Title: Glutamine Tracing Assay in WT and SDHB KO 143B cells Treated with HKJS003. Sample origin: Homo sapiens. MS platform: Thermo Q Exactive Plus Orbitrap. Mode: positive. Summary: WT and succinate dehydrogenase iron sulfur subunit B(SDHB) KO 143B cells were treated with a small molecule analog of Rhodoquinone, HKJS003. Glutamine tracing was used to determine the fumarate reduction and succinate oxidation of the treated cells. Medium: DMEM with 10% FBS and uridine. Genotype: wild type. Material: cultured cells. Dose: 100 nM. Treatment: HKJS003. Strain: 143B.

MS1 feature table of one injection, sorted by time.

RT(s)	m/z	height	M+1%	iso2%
832	429.279	2.9e4	-	-
832	296.926	2.7e4	-	-
832	185.184	2.7e4	-	-
832	143.049	2.6e4	-	-
833	118.082	5.4e4	-	-
833	89.073	3.6e4	-	-
833	96.056	3.3e4	-	-
833	161.096	3.1e4	-	-
835	213.112	2.7e4	-	-
836	127.123	3.5e4	-	-
836	122.060	2.8e4	-	-
836	198.149	2.7e4	-	-
838	358.234	3.4e4	-	-
838	116.053	3.3e4	-	-
839	128.954	4.7e5	-	-
839	170.154	3.6e4	-	-
839	152.036	3.3e4	-	-
839	238.953	3.0e4	-	-
840	205.004	3.8e4	-	-
840	227.128	3.1e4	-	-
842	158.922	3.7e4	-	-
842	253.180	3.5e4	-	-
842	239.201	3.4e4	-	-
843	106.087	4.0e4	-	-
843	170.093	3.7e4	-	-
843	178.159	3.3e4	-	-
843	142.098	3.1e4	-	-
843	175.090	2.9e4	-	-
843	78.956	2.8e4	-	-
845	186.124	3.7e4	-	-
845	75.103	3.4e4	-	-
845	111.021	3.2e4	-	-
845	283.227	3.1e4	-	-
846	168.946	3.1e4	-	-
846	258.939	2.9e4	-	-
846	133.101	2.8e4	-	-
846	171.142	2.6e4	-	-
848	111.044	3.0e4	-	-
848	210.149	2.9e4	-	-
849	130.154	5.2e4	-	-
849	84.064	2.6e4	-	-
849	117.139	2.5e4	-	-
851	228.196	3.6e4	-	-
851	119.040	2.7e4	-	-
852	130.164	6.8e4	-	-
852	139.050	4.7e4	-	-
852	150.027	3.1e4	-	-
853	180.045	4.1e4	-	-
853	200.201	3.6e4	-	-
853	154.923	3.3e4	-	-
855	296.926	3.3e4	-	-
855	223.118	3.1e4	-	-
855	246.170	3.1e4	-	-
855	108.057	2.9e4	-	-
855	148.087	2.8e4	-	-
856	234.918	2.8e4	-	-
856	149.082	2.7e4	-	-
856	103.051	2.7e4	-	-
858	118.082	3.8e4	-	-
858	127.123	3.1e4	-	-
858	172.112	3.1e4	-	-
858	137.082	3.0e4	-	-
858	184.986	2.6e4	-	-
859	166.117	3.0e4	-	-
859	311.295	2.8e4	-	-
859	213.185	2.7e4	-	-
861	137.984	4.4e4	-	-
861	152.036	3.5e4	-	-
861	137.096	2.9e4	-	-
861	129.055	2.9e4	-	-
862	124.004	3.0e4	-	-
862	309.088	2.6e4	-	-
864	120.091	4.2e4	-	-
864	250.051	4.1e4	-	-
864	436.342	3.9e4	-	-
864	126.055	3.8e4	-	-
864	133.101	3.3e4	-	-
864	167.082	3.1e4	-	-
864	169.122	3.1e4	-	-
864	155.921	3.1e4	-	-
865	96.081	4.2e5	10	-
865	198.113	3.6e4	-	-
865	239.164	3.3e4	-	-
865	111.081	3.1e4	-	-
865	135.117	3.0e4	-	-
865	170.093	2.7e4	-	-
865	169.086	2.4e4	-	-
867	197.117	4.1e4	-	-
867	228.171	3.2e4	-	-
867	179.990	2.8e4	-	-
867	182.154	2.6e4	-	-
868	74.104	4.7e4	-	-
868	454.870	3.2e4	-	-
868	150.128	3.1e4	-	-
868	206.118	3.0e4	-	-
868	196.118	2.4e4	-	-
869	225.149	3.4e4	-	-
869	158.922	3.1e4	-	-
869	154.990	3.1e4	-	-
869	141.066	2.8e4	-	-
869	96.056	2.5e4	-	-
869	99.045	2.4e4	-	-
871	158.081	3.7e4	-	-
871	169.097	3.4e4	-	-
871	145.142	2.7e4	-	-
871	78.956	2.6e4	-	-
872	123.092	3.7e4	-	-
872	240.143	3.2e4	-	-
872	452.881	3.1e4	-	-
874	107.967	4.1e4	-	-
874	170.081	2.5e4	-	-
875	313.176	3.1e4	-	-
877	142.098	3.3e4	-	-
877	383.218	2.9e4	-	-
878	161.096	4.0e4	-	-
878	185.184	3.2e4	-	-
880	300.254	2.9e4	-	-
880	212.165	2.6e4	-	-
881	130.163	5.6e4	-	-
881	130.154	5.5e4	-	-
881	118.090	5.4e4	-	-
881	108.058	3.3e4	-	-
881	181.015	3.1e4	-	-
881	285.200	2.4e4	-	-
882	144.066	3.8e4	-	-
882	111.081	3.3e4	-	-
882	226.937	2.6e4	-	-
884	213.185	3.5e4	-	-
884	216.123	3.4e4	-	-
884	158.922	2.8e4	-	-
884	239.201	2.8e4	-	-
884	151.076	2.7e4	-	-
884	246.170	2.5e4	-	-
885	97.085	2.8e4	-	-
885	151.112	2.7e4	-	-
887	234.918	3.0e4	-	-
888	128.954	5.0e5	-	-
888	222.149	3.4e4	-	-
890	162.907	3.4e4	-	-
890	126.055	3.4e4	-	-
890	149.133	2.5e4	-	-
890	137.984	2.5e4	-	-
891	239.164	3.0e4	-	-
891	135.117	2.7e4	-	-
891	208.170	2.4e4	-	-
891	213.112	2.4e4	-	-
893	210.113	4.2e4	-	-
893	198.113	3.4e4	-	-
893	137.082	3.3e4	-	-
894	74.095	9.8e4	-	-
894	377.229	3.5e4	-	-
894	159.100	3.5e4	-	-
894	358.234	3.3e4	-	-
894	108.057	3.2e4	-	-
894	127.123	3.2e4	-	-
894	330.073	3.0e4	-	-
894	180.067	2.5e4	-	-
896	131.082	3.0e4	-	-
896	84.064	3.0e4	-	-
896	150.128	2.9e4	-	-
896	117.066	2.7e4	-	-
897	75.103	4.3e4	-	-
897	133.080	4.2e4	-	-
897	198.149	3.5e4	-	-
897	100.040	3.1e4	-	-
897	289.274	3.0e4	-	-
897	143.049	3.0e4	-	-
898	166.117	3.1e4	-	-
898	145.142	2.5e4	-	-
900	179.092	4.0e4	-	-
900	106.053	3.2e4	-	-
900	169.086	2.6e4	-	-
901	160.133	3.7e4	-	-
901	167.082	2.9e4	-	-
901	394.353	2.9e4	-	-
901	93.070	2.8e4	-	-
903	130.154	5.9e4	-	-
903	182.154	3.2e4	-	-
903	157.086	3.1e4	-	-
903	131.165	2.8e4	-	-
903	420.332	2.5e4	-	-
903	187.097	2.5e4	-	-
903	165.128	2.4e4	-	-
904	78.956	2.9e4	-	-
904	475.957	2.9e4	-	-
904	383.218	2.6e4	-	-
906	197.117	3.9e4	-	-
906	438.379	3.2e4	-	-
906	120.056	2.4e4	-	-
907	108.057	3.6e4	-	-
907	158.922	3.4e4	-	-
907	200.201	3.3e4	-	-
907	199.170	3.1e4	-	-
907	137.059	2.7e4	-	-
907	611.185	2.5e4	-	-
909	168.946	4.3e4	-	-
909	213.112	3.1e4	-	-
909	96.064	2.3e4	-	-
910	152.036	3.5e4	-	-
910	283.227	3.2e4	-	-
910	184.986	3.0e4	-	-
910	137.065	2.7e4	-	-
910	111.021	2.3e4	-	-
912	118.091	4.6e4	-	-
912	144.066	3.5e4	-	-
912	161.096	3.1e4	-	-
912	196.118	2.5e4	-	-
913	130.164	6.1e4	-	-
913	163.098	2.4e4	-	-
914	250.051	3.7e4	-	-
914	170.154	3.3e4	-	-
914	131.165	2.9e4	-	-
914	139.112	2.8e4	-	-
914	234.222	2.7e4	-	-
916	239.201	3.5e4	-	-
916	313.176	3.0e4	-	-
916	198.185	2.8e4	-	-
917	272.222	3.8e4	-	-
917	429.279	3.4e4	-	-
917	173.137	2.4e4	-	-
919	130.155	5.3e4	-	-
919	88.079	5.0e4	-	-
919	171.157	3.7e4	-	-
919	99.100	2.7e4	-	-
920	118.091	5.2e4	-	-
920	138.055	4.5e4	-	-
920	335.090	3.5e4	-	-
920	157.086	3.4e4	-	-
920	186.124	3.2e4	-	-
920	253.216	2.8e4	-	-
922	274.994	3.9e4	-	-
922	454.870	2.9e4	-	-
922	400.244	2.7e4	-	-
922	165.128	2.6e4	-	-
923	131.070	3.7e4	-	-
923	358.234	3.6e4	-	-
923	123.092	3.4e4	-	-
925	97.085	4.1e4	-	-
925	253.180	3.7e4	-	-
925	158.081	3.4e4	-	-
925	218.984	3.4e4	-	-
925	185.184	2.6e4	-	-
926	99.045	3.1e4	-	-
927	258.939	3.5e4	-	-
927	133.080	3.3e4	-	-
927	248.237	2.9e4	-	-
929	120.066	3.6e4	-	-
929	178.086	3.4e4	-	-
929	394.353	2.7e4	-	-
929	179.143	2.6e4	-	-
929	258.170	2.4e4	-	-
930	389.346	3.6e4	-	-
930	166.117	3.3e4	-	-
930	148.087	3.3e4	-	-
930	169.097	3.2e4	-	-
930	131.082	3.0e4	-	-
930	96.056	2.8e4	-	-
930	126.055	2.8e4	-	-
930	164.070	2.7e4	-	-
932	111.081	3.6e4	-	-
932	429.279	3.3e4	-	-
932	167.082	3.1e4	-	-
932	475.957	2.9e4	-	-
932	237.164	2.8e4	-	-
932	143.049	2.7e4	-	-
932	182.154	2.6e4	-	-
933	91.055	8.0e4	-	-
933	137.082	3.2e4	-	-
933	149.133	3.1e4	-	-
933	106.053	3.0e4	-	-
933	436.342	2.7e4	-	-
935	213.112	3.2e4	-	-
935	151.112	3.0e4	-	-
935	74.077	2.9e4	-	-
935	188.107	2.8e4	-	-
935	151.076	2.8e4	-	-
935	150.078	2.3e4	-	-
936	74.118	3.1e4	-	-
938	118.091	6.4e4	-	-
938	130.164	6.1e4	-	-
938	171.157	3.7e4	-	-
938	103.051	3.5e4	-	-
938	246.170	3.4e4	-	-
938	88.078	2.9e4	-	-
939	88.079	4.3e4	-	-
939	111.044	2.8e4	-	-
939	196.170	2.8e4	-	-
941	119.086	8.1e4	-	-
941	127.112	3.1e4	-	-
941	198.149	3.0e4	-	-
941	351.937	2.8e4	-	-
942	162.091	3.1e4	-	-
942	253.216	2.8e4	-	-
943	184.986	3.3e4	-	-
943	152.036	2.7e4	-	-
943	137.065	2.4e4	-	-
945	133.100	3.2e4	-	-
945	475.957	3.0e4	-	-
945	230.139	3.0e4	-	-
945	99.045	2.9e4	-	-
945	186.185	2.6e4	-	-
946	74.095	1.4e5	-	-
946	144.077	2.9e4	-	-
946	180.067	2.5e4	-	-
948	84.064	3.0e4	-	-
948	201.160	2.6e4	-	-
949	248.237	4.2e4	-	-
949	377.229	3.3e4	-	-
949	400.244	3.2e4	-	-
949	108.057	3.1e4	-	-
951	161.096	3.6e4	-	-
951	78.956	3.1e4	-	-
951	141.066	2.7e4	-	-
952	172.112	3.3e4	-	-
952	167.082	2.6e4	-	-
954	74.104	3.9e4	-	-
954	311.294	3.5e4	-	-
954	145.142	3.3e4	-	-
954	375.014	2.9e4	-	-
954	244.154	2.3e4	-	-
955	399.250	3.0e4	-	-
955	273.960	2.4e4	-	-
956	389.345	3.2e4	-	-
956	237.164	2.9e4	-	-
956	285.200	2.9e4	-	-
956	95.050	2.8e4	-	-
958	74.095	1.6e5	-	-
958	74.102	4.8e4	-	-
958	171.142	2.7e4	-	-
959	436.342	4.2e4	-	-
959	150.128	3.5e4	-	-
959	131.165	3.5e4	-	-
959	222.149	3.3e4	-	-
959	89.073	3.1e4	-	-
961	248.237	3.4e4	-	-
961	103.051	3.3e4	-	-
961	230.139	2.9e4	-	-
961	98.080	2.6e4	-	-
962	198.113	3.5e4	-	-
962	102.067	2.9e4	-	-
962	173.137	2.4e4	-	-
964	429.279	3.5e4	-	-
964	96.056	3.5e4	-	-
964	178.159	3.2e4	-	-
964	127.112	2.9e4	-	-
964	262.907	2.8e4	-	-
965	137.082	3.2e4	-	-
967	227.128	3.2e4	-	-
967	122.085	2.8e4	-	-
968	108.058	3.3e4	-	-
968	214.099	2.9e4	-	-
968	85.065	2.6e4	-	-
970	104.107	1.3e5	-	-
970	151.075	3.4e4	-	-
970	165.091	2.7e4	-	-
970	166.117	2.6e4	-	-
970	141.066	2.5e4	-	-
971	179.143	3.0e4	-	-
971	163.098	2.7e4	-	-
971	133.101	2.7e4	-	-
971	186.124	2.7e4	-	-
972	137.065	3.1e4	-	-
972	116.962	2.9e4	-	-
974	218.984	3.1e4	-	-
975	180.904	4.4e4	-	-
977	438.379	2.9e4	-	-
977	298.020	2.8e4	-	-
981	214.099	3.3e4	-	-
981	74.103	2.7e4	-	-
983	149.082	2.7e4	-	-
983	377.229	2.5e4	-	-
